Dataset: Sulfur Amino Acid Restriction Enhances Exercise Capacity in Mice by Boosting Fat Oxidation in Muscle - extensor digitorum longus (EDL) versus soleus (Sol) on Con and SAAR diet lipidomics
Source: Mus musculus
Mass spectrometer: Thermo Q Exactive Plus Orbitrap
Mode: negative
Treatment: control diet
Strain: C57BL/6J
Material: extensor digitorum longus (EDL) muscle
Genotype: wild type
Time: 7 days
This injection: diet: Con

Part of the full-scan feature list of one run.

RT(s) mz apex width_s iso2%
672 317.249 2.3e6 27 3
675 400.322 1.4e6 10 -
677 223.028 9.1e5 10 -
680 465.431 3.3e6 11 5
682 358.312 1.0e6 10 -
687 269.249 4.5e7 10 2
687 351.252 1.4e6 10 -
710 295.264 8.8e5 11 -
713 455.248 1.3e7 11 9
713 491.224 1.9e6 10 43
718 325.311 3.2e6 17 4
718 881.518 1.1e6 11 11
720 565.243 9.5e5 11 47
721 529.265 7.1e6 10 16
721 446.102 3.2e6 14 -
721 447.270 1.9e6 15 -
721 284.117 1.8e6 6 -
721 461.144 1.5e6 13 -
721 473.282 8.7e5 18 -
723 283.264 1.4e9 10 2
723 567.536 7.4e7 8 8
723 589.517 1.3e7 10 7
723 311.168 1.1e7 7 -
723 325.184 1.1e7 7 3
723 983.875 1.0e7 11 22
723 339.199 7.4e6 7 3
723 421.226 6.9e6 8 -
723 297.153 6.7e6 7 6
723 265.148 6.7e6 8 5
723 740.660 2.1e6 14 -
723 895.770 1.8e6 10 18
723 963.906 1.6e6 11 27
723 945.573 1.6e6 8 34
723 309.174 1.5e6 7 -
723 223.028 1.5e6 8 -
723 389.268 1.2e6 8 -
723 353.200 9.1e5 7 -
723 455.145 8.6e5 13 -
724 365.267 2.3e7 14 3
724 671.520 4.0e6 11 8
724 497.078 2.2e6 7 70
724 293.176 1.5e6 14 -
724 383.189 1.5e6 10 -
724 459.143 1.1e6 11 -
724 458.145 1.0e6 10 -
724 279.163 1.0e6 7 -
727 444.105 3.6e6 14 -
727 654.302 3.2e6 10 -
727 448.099 9.6e5 14 -
731 822.529 1.1e6 15 16
732 695.631 1.5e6 11 15
732 883.534 1.1e6 10 17
732 698.606 1.1e6 13 17
732 369.301 1.0e6 10 6
734 745.502 2.2e6 10 12
735 311.296 5.0e6 10 2
735 309.280 3.5e6 10 -
735 339.327 2.5e6 18 2
735 736.514 2.1e6 10 11
738 715.600 6.8e6 11 -
738 790.503 1.0e6 13 12
739 718.575 6.5e6 10 12
739 691.556 4.6e6 10 35
739 373.313 2.4e6 11 -
739 786.529 1.5e6 18 15
744 507.478 2.9e6 10 8
744 654.303 2.7e6 11 5
745 759.570 1.4e6 11 11
746 386.343 3.5e6 10 4
746 820.514 1.8e6 11 -
753 762.530 7.3e6 13 12
753 721.503 1.2e6 10 10
756 860.545 1.8e6 13 -
756 747.566 1.0e6 10 11
758 297.280 1.3e7 10 2
759 672.293 1.9e6 10 5
759 915.599 1.8e6 10 20
762 777.576 2.2e6 11 19
762 741.615 1.9e6 22 -
762 744.590 1.7e6 15 -
762 717.571 9.9e5 15 -
765 747.518 1.1e7 11 12
766 786.529 1.4e6 13 -
769 861.549 1.4e6 24 -
770 909.549 1.1e7 11 -
770 457.369 1.2e6 10 -
770 804.518 8.5e5 11 -
772 885.550 1.7e7 13 25
772 839.619 9.7e5 41 28
773 836.545 3.4e7 11 -
773 918.547 1.2e6 13 -
774 762.600 1.5e7 59 14
774 788.545 1.3e7 17 13
774 742.632 3.3e6 91 -
774 859.587 2.8e6 42 21
776 812.545 8.1e6 10 -
780 834.529 1.5e7 14 -
780 459.327 1.7e6 15 7
781 911.561 2.5e6 21 17
783 734.310 2.2e6 10 7
783 776.545 1.6e6 13 13
783 773.533 1.3e6 13 14
786 761.582 2.8e7 12 -
786 726.637 1.1e7 11 13
786 944.563 1.6e6 12 -
786 709.647 1.3e6 10 15
787 862.560 5.7e7 12 -
787 723.662 2.6e7 10 13
787 699.618 9.3e6 12 36
787 367.358 3.5e6 12 4
787 818.534 2.6e6 10 15
788 734.477 4.1e6 10 -
788 832.549 2.0e6 10 -
788 826.537 1.2e6 8 16
788 808.492 1.2e6 10 12
790 838.560 1.5e7 22 -
790 672.293 7.2e6 10 5
790 784.492 6.1e6 11 13
790 823.623 1.9e6 19 26
790 975.943 8.8e5 8 19
791 311.295 9.1e7 10 2
791 393.298 1.4e6 10 -
793 743.631 8.6e7 14 13
793 746.605 3.7e7 14 13
793 719.587 2.9e7 12 37
793 843.592 6.3e6 14 23
793 995.911 4.6e6 8 23
793 729.615 2.5e6 15 14
793 797.602 1.7e6 17 14
795 764.544 4.2e7 10 11
795 848.544 2.9e6 12 -
795 846.548 1.2e6 11 -
797 814.560 2.3e7 18 14
799 936.575 1.9e6 10 18
799 579.535 1.0e6 11 11
801 850.560 8.4e6 10 17
801 337.311 1.8e6 10 -
802 760.492 2.4e7 11 13
802 912.575 2.8e6 11 -
802 802.560 2.6e6 11 13
804 381.374 2.8e6 13 5
804 787.595 2.0e6 13 14
804 826.560 1.9e6 11 -
804 970.578 1.5e6 11 16
804 712.493 1.1e6 18 12
805 888.575 5.3e7 11 16
805 549.525 3.9e6 10 8
805 736.493 1.5e6 11 -
808 840.576 1.4e7 11 15
812 790.560 9.6e7 13 13
812 682.334 1.6e6 11 6
812 776.547 9.8e5 13 -
813 872.563 2.5e6 13 -
813 766.516 1.6e6 13 35
813 717.610 1.3e6 58 -
815 834.504 5.7e6 8 17
815 876.575 4.6e6 10 17
816 938.591 1.8e6 10 18
816 775.597 1.6e6 11 14
816 828.575 1.2e6 11 15
816 748.493 1.2e6 10 15
818 700.324 3.1e7 10 6
818 810.507 3.8e6 11 -
818 852.576 2.0e6 11 15
818 409.311 9.6e5 11 -
819 690.284 1.1e7 10 5
819 891.594 2.5e6 8 6
820 786.508 7.8e7 14 14
820 868.510 1.9e6 7 15
822 778.561 3.4e6 8 11
823 325.311 2.2e6 11 -
825 672.273 2.8e6 8 7
825 946.578 2.1e6 10 -
825 840.533 2.0e6 6 -
825 282.280 1.6e6 8 -
825 577.447 9.0e5 8 -
826 738.508 4.0e6 12 12
826 863.763 1.3e6 15 -
827 864.576 2.4e8 14 -
827 850.561 1.9e6 14 -
829 688.492 3.5e6 11 9
830 836.524 6.1e7 11 16
830 816.576 5.8e7 15 14
830 774.508 6.0e6 10 13
830 729.615 2.2e6 14 -
830 725.641 8.6e5 14 -
831 715.598 1.3e6 8 -
831 662.327 1.0e6 11 -
833 840.576 7.1e7 12 -
834 409.311 1.3e7 8 5
834 686.309 1.2e6 8 -
836 745.609 4.1e6 14 -
836 789.526 3.3e6 10 -
836 680.318 2.0e6 10 -
836 730.618 1.2e6 14 -
837 812.523 1.2e7 7 15
837 854.570 5.8e6 11 16
837 790.537 4.4e6 10 13
837 744.498 1.5e6 11 13
837 936.552 8.9e5 11 56
